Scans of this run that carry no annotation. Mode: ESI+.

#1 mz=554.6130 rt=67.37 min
ABUNDANT (>30%): 535.8885 | LESS ABUNDANT (5-30%): 536.7710

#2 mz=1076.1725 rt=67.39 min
ABUNDANT (>30%): 524.5758,525.5793,552.6066,553.6099 | LESS ABUNDANT (5-30%): 296.3304,538.5908

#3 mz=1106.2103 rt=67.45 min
ABUNDANT (>30%): 552.6059,553.6093,554.6126

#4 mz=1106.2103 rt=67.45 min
ABUNDANT (>30%): 552.8558,553.7546,554.6697

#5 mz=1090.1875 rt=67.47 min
ABUNDANT (>30%): 296.3305,538.5912,539.5946,552.6066,553.6100 | LESS ABUNDANT (5-30%): 282.3149,520.5807,534.5965 | LOW ABUNDANCE (<5%): 297.3338

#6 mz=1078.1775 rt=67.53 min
ABUNDANT (>30%): 524.5756,525.5791,526.5825,552.6066,553.6097,554.6130 | LESS ABUNDANT (5-30%): 296.3304 | LOW ABUNDANCE (<5%): 297.3337

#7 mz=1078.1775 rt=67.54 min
ABUNDANT (>30%): 524.7150,525.6838,526.6595,552.7344,553.7021,554.6819

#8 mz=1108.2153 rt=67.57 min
ABUNDANT (>30%): 553.6097,554.6132,555.6165 | LESS ABUNDANT (5-30%): 552.6063,556.6195 | LOW ABUNDANCE (<5%): 297.3332

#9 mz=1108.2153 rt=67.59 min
ABUNDANT (>30%): 553.7882,554.7500,555.6865 | LESS ABUNDANT (5-30%): 552.8114,556.6592

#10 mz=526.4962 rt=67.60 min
ABUNDANT (>30%): 526.4969 | LOW ABUNDANCE (<5%): 268.2993,269.3026,296.3303,297.3340,507.5690,511.4699

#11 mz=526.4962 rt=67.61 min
ABUNDANT (>30%): 507.6889,508.6612

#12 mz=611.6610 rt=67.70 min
ABUNDANT (>30%): 355.0688,356.0690 | LESS ABUNDANT (5-30%): 149.0443,191.1785,221.0834,222.0842,239.0941,240.0942,281.0510,282.0502,285.0084,286.0085,299.0608,300.0612,301.3285,400.9833,401.9836,415.0345,416.0356,490.0553 | LOW ABUNDANCE (<5%): 121.1009,149.1323,419.9952

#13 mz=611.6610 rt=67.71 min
ABUNDANT (>30%): 355.0628,356.0659,357.0860 | LESS ABUNDANT (5-30%): 221.0565,281.0330,372.1831,578.1218,592.7435,593.7915,594.7198 | LOW ABUNDANCE (<5%): 301.2875,547.6415,555.5626

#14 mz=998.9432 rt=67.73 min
ABUNDANT (>30%): 184.0727 | LESS ABUNDANT (5-30%): 124.9991,240.9472,493.2274,494.2313,745.5105,746.5110,747.5108 | LOW ABUNDANCE (<5%): 106.8953

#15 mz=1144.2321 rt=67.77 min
ABUNDANT (>30%): 552.7701,592.7233 | LESS ABUNDANT (5-30%): 532.5063,539.5821,759.7185,891.7778,892.7759,1112.0521,1126.0842 | LOW ABUNDANCE (<5%): 583.7151,593.7423,782.8418,1084.0941

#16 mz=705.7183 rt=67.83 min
ABUNDANT (>30%): 574.6759,687.8257 | LESS ABUNDANT (5-30%): 184.0101,477.5328,579.3982,580.4327,645.7734,669.7626,673.7740,686.9100,688.7211 | LOW ABUNDANCE (<5%): 366.4233,647.6854,677.8546

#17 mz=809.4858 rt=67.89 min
ABUNDANT (>30%): 417.4616,435.4697,750.6545,791.8303 | LESS ABUNDANT (5-30%): 184.0300,340.0241,749.5760,791.0117,792.5795 | LOW ABUNDANCE (<5%): 753.7343

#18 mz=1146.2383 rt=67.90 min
ABUNDANT (>30%): 552.7266,594.7352 | LESS ABUNDANT (5-30%): 592.8870,593.7887,759.7606,1128.1583

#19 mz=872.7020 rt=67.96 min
ABUNDANT (>30%): 184.0643,854.9758 | LESS ABUNDANT (5-30%): 543.5753,617.5570,618.5743,643.5811,644.6923,687.7937,731.7445,812.9020,813.7617,854.0092,855.8143 | LOW ABUNDANCE (<5%): 553.7012,785.2775,814.8552

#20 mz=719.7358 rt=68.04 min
ABUNDANT (>30%): 578.6118,700.8245,701.8370 | LESS ABUNDANT (5-30%): 184.0977,577.6734,659.7169,660.6935,661.7391,662.8406,663.7758,674.7123,683.9083,684.7898,702.7921 | LOW ABUNDANCE (<5%): 579.5861,645.7695,658.7561,673.7667,685.8734,687.7993,690.9341

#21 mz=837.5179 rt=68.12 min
ABUNDANT (>30%): 445.5082,463.4965 | LESS ABUNDANT (5-30%): 340.0160,778.7091,820.3579

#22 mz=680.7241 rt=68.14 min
ABUNDANT (>30%): 645.8582,662.8898,663.8301 | LESS ABUNDANT (5-30%): 595.8835,605.4931,624.6817,627.8773,644.9567,661.9045 | LOW ABUNDANCE (<5%): 324.3938,622.6824,634.8745

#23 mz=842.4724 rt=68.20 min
ABUNDANT (>30%): 549.5524,825.8179 | LESS ABUNDANT (5-30%): 184.0736,495.4672,521.5067,543.5026,547.5469,569.5515,571.5355,575.6097,577.5897,597.5771,625.5983,807.8141,823.9556,825.1014 | LOW ABUNDANCE (<5%): 573.5607

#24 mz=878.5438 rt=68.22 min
ABUNDANT (>30%): 595.5569,597.5946,598.5797,859.8656,860.8774 | LESS ABUNDANT (5-30%): 184.1197,337.3883,503.5550,521.5093,523.5536,524.5823,539.5244,541.6378,579.6689,596.6091,599.6025,600.5872,601.6809,602.7462,613.6037,615.7035,623.5190,737.8822,751.7426,765.8374,767.8291,779.7899,780.8601,793.7737,794.7767,807.7767,819.7977 | LOW ABUNDANCE (<5%): 577.6553,614.6719,752.8300,822.9144

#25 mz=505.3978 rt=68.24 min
ABUNDANT (>30%): 487.4773 | LESS ABUNDANT (5-30%): 151.1223,267.2552,393.4152,417.3966,445.4703,447.3748 | LOW ABUNDANCE (<5%): 253.0613,281.2165,431.5178,469.4485

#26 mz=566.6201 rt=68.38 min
ABUNDANT (>30%): 548.7755 | LESS ABUNDANT (5-30%): 547.7137,549.7180

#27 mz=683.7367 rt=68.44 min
ABUNDANT (>30%): 553.6099 | LESS ABUNDANT (5-30%): 132.1380,552.6067

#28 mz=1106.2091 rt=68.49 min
ABUNDANT (>30%): 552.6064,553.6096,554.6127

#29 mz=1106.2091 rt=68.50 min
ABUNDANT (>30%): 552.7206,553.7054,554.6879

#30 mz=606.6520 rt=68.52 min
ABUNDANT (>30%): 284.2960,340.3576 | LESS ABUNDANT (5-30%): 300.3377,312.3515,356.4143,588.7290,589.6904 | LOW ABUNDANCE (<5%): 341.0377

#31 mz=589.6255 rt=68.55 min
ABUNDANT (>30%): 571.7420 | LESS ABUNDANT (5-30%): 151.1458,165.2100,193.2058,295.3521,323.4022,337.3986,351.4312,365.4523,393.4795,487.5707,533.7126,570.8579,572.7067 | LOW ABUNDANCE (<5%): 123.1147,553.6445

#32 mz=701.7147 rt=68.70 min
ABUNDANT (>30%): 683.7819 | LESS ABUNDANT (5-30%): 267.2057,281.2076,295.2240,309.2831,323.2840,337.2914,351.3562,365.4460,393.4001,407.4142,421.5142,435.4742,449.4689,463.5031,477.5378,491.5179,519.5497,533.6237,561.6473,575.7576,613.7535,617.7926,631.7431,643.7012,645.7788,655.8113,665.6874,682.9810,684.7016 | LOW ABUNDANCE (<5%): 239.1576,253.1841,505.5607,547.6526,603.7878,627.8162

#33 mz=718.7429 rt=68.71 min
ABUNDANT (>30%): 577.6227,700.8640,701.8248 | LESS ABUNDANT (5-30%): 184.0936,660.7944,662.7719,682.7781,683.7937,686.9303,700.0273 | LOW ABUNDANCE (<5%): 490.5867,658.8461,672.7870,702.5521

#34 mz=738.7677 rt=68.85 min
ABUNDANT (>30%): 607.7178,720.8119 | LESS ABUNDANT (5-30%): 361.3517,378.2921,606.7417,650.8364,667.9052,673.9530,678.7030,679.5659,680.7321,681.9431,682.8389,685.9448,694.8380,702.7092,703.7548,706.7467,720.1222,721.7020 | LOW ABUNDANCE (<5%): 521.5477,597.7968,626.7646,655.8630,676.0133,689.8751,695.6511

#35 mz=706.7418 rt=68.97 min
ABUNDANT (>30%): 671.7859,689.8160 | LESS ABUNDANT (5-30%): 184.0582,632.8151,653.8147,687.9506,688.8407 | LOW ABUNDANCE (<5%): 622.8281

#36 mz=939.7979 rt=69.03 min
ABUNDANT (>30%): 921.1665,922.0647 | LESS ABUNDANT (5-30%): 671.5992,820.8938,851.9768,852.9930,866.0767,879.2461,879.9114,880.9297,881.9321,894.2170,895.9175,903.8568,904.8906,908.0277,922.9579 | LOW ABUNDANCE (<5%): 588.4729,657.7407,670.6862,672.7950,854.8558,878.2125

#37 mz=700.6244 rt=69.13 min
ABUNDANT (>30%): 568.8021,582.7486,681.8270,682.8336,683.6865 | LESS ABUNDANT (5-30%): 476.6517,518.7638,537.6971,553.8372,554.7474,555.8350,567.7385,569.8260,571.8615,572.7640,581.8081,583.7226,602.6958,640.7250,641.7061,642.8188,644.7074,664.7203,665.6025,668.8853,670.8909,671.8546,672.9169 | LOW ABUNDANCE (<5%): 448.5128,560.7294,656.8183,657.8266,658.8197

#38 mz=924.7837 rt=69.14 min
ABUNDANT (>30%): 467.4468,493.4724,509.4608,577.6107,737.7588,907.0807,907.9133 | LESS ABUNDANT (5-30%): 437.4225,439.4334,463.4262,465.4630,483.4402,491.5681,549.5374,575.6318,576.6346,578.6417,579.6058,593.6863,597.5571,605.6290,621.6063,624.6272,625.6431,652.6177,653.6307,669.5894,671.6211,719.7427,722.6390,737.0028,747.7269,748.7496,765.7762,766.7628,906.0929

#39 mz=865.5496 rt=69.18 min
ABUNDANT (>30%): 473.5451,491.5390 | LESS ABUNDANT (5-30%): 340.0022,806.8007,847.0605,847.9716,848.6482

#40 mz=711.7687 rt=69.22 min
ABUNDANT (>30%): 580.6385,581.6418 | LESS ABUNDANT (5-30%): 132.1382

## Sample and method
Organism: Homo sapiens
Acquired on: LTQ Orbitrap Velos
Study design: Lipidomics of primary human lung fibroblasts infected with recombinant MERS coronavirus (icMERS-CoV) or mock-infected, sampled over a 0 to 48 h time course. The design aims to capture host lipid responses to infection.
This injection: method: lipidomics LC-MS/MS, HSST3 column, positive mode; time: 24 h; material: primary lung fibroblasts; treatment: mock infection (control)
Project: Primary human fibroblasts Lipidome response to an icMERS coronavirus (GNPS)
